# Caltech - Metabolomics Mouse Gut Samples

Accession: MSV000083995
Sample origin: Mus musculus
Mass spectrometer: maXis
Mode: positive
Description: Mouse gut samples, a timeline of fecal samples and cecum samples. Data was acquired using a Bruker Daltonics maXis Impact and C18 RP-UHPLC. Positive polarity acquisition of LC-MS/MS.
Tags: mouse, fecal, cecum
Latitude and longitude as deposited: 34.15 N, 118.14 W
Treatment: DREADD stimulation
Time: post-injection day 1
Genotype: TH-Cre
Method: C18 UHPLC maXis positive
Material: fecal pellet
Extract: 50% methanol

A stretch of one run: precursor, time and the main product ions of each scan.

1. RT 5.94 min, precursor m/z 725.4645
725.4686 100.0 / 725.3345 5.3

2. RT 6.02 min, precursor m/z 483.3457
483.3460 100.0 / 439.2652 5.6 / 438.2650 22.8 / 437.2645 78.8 / 419.2581 4.8 / 299.2582 7.9

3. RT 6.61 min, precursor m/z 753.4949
753.4957 100.0 / 753.3111 2.6

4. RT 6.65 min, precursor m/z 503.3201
503.3199 100.0 / 501.3055 1.0 / 465.3407 0.6 / 447.3255 0.8 / 446.3183 3.8 / 445.3161 17.0

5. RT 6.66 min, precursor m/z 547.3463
547.3464 100.0 / 491.3627 0.7 / 490.3480 2.0 / 489.3420 10.9 / 427.2734 1.0

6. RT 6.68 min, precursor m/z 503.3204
503.3202 100.0 / 445.3132 17.5 / 345.1539 3.1

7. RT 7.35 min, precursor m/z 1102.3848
645.0148 23.3 / 644.0084 100.0 / 483.3745 3.4 / 482.3701 7.0 / 481.3646 46.1

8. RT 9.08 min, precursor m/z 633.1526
633.4601 4.6 / 633.1491 100.0

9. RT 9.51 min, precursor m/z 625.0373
623.0319 18.2 / 622.0294 100.0 / 558.0182 4.0 / 540.0069 11.1 / 477.9899 4.3

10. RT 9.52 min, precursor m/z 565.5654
565.5730 8.6 / 327.3386 24.3 / 311.3160 7.3 / 310.3143 100.0 / 309.3294 21.5 / 299.3065 12.1 / 283.2840 11.8 / 282.2826 92.2 / 281.2976 9.7

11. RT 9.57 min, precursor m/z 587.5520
587.5486 100.0 / 558.0190 4.9 / 196.8690 4.2 / 184.8919 4.4

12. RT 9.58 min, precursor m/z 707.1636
707.1697 100.0 / 357.0722 7.1 / 355.0635 4.8 / 284.8157 5.1

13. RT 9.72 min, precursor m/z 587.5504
587.5495 100.0 / 585.4272 1.9 / 184.8939 1.5

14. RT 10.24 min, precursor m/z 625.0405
623.0322 18.9 / 622.0289 100.0 / 558.0177 3.9 / 540.0074 11.7 / 477.9917 4.5 / 393.9722 3.0

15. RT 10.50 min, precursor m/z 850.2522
503.1093 4.9 / 446.1221 5.7 / 445.1230 10.4 / 431.0836 8.2 / 430.0887 5.9 / 429.0924 14.7 / 415.0328 4.6 / 373.0950 3.4 / 372.1083 7.4 / 371.1031 25.5 / 361.0295 4.3 / 360.0302 11.0 / 359.0323 17.3 / 358.0704 4.9 / 357.0680 14.6 / 356.0729 29.2 / 355.0728 100.0 / 343.0151 3.6 / 341.0123 16.5 / 301.0618 3.5 / 300.0637 7.1 / 299.0643 23.8 / 297.0812 12.8 / 286.0058 3.6 / 285.0116 20.9 / 281.0526 12.5 / 266.9979 3.4 / 239.0979 3.5 / 225.0435 4.3 / 224.0634 4.6 / 223.0647 18.1 / 167.0537 3.7 / 149.0456 6.2 / 147.0676 3.4

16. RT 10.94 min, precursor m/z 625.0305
623.0316 19.3 / 622.0290 100.0 / 558.0177 3.8 / 540.0070 11.4 / 477.9910 4.3

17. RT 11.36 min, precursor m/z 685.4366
685.4363 100.0 / 559.5222 1.0

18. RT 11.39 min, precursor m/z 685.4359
685.4352 100.0 / 559.5211 0.8

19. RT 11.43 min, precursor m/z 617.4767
615.5744 6.2 / 561.5214 5.8 / 560.5262 44.4 / 559.5207 100.0 / 558.0161 11.1 / 540.0078 36.2 / 477.9937 15.7 / 475.9902 9.3 / 455.9916 7.7 / 415.9735 11.7 / 413.9744 7.4 / 393.9724 12.6 / 331.9493 8.3 / 289.9406 4.8

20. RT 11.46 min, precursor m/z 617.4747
615.5760 5.9 / 560.5269 21.2 / 559.5184 100.0 / 558.0116 14.1 / 540.0073 28.1 / 478.9851 7.1 / 477.9919 15.8 / 393.9697 8.0 / 373.9612 5.2 / 329.9582 6.5 / 186.9659 6.4

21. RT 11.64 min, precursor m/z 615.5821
615.5788 100.0 / 615.5179 5.1
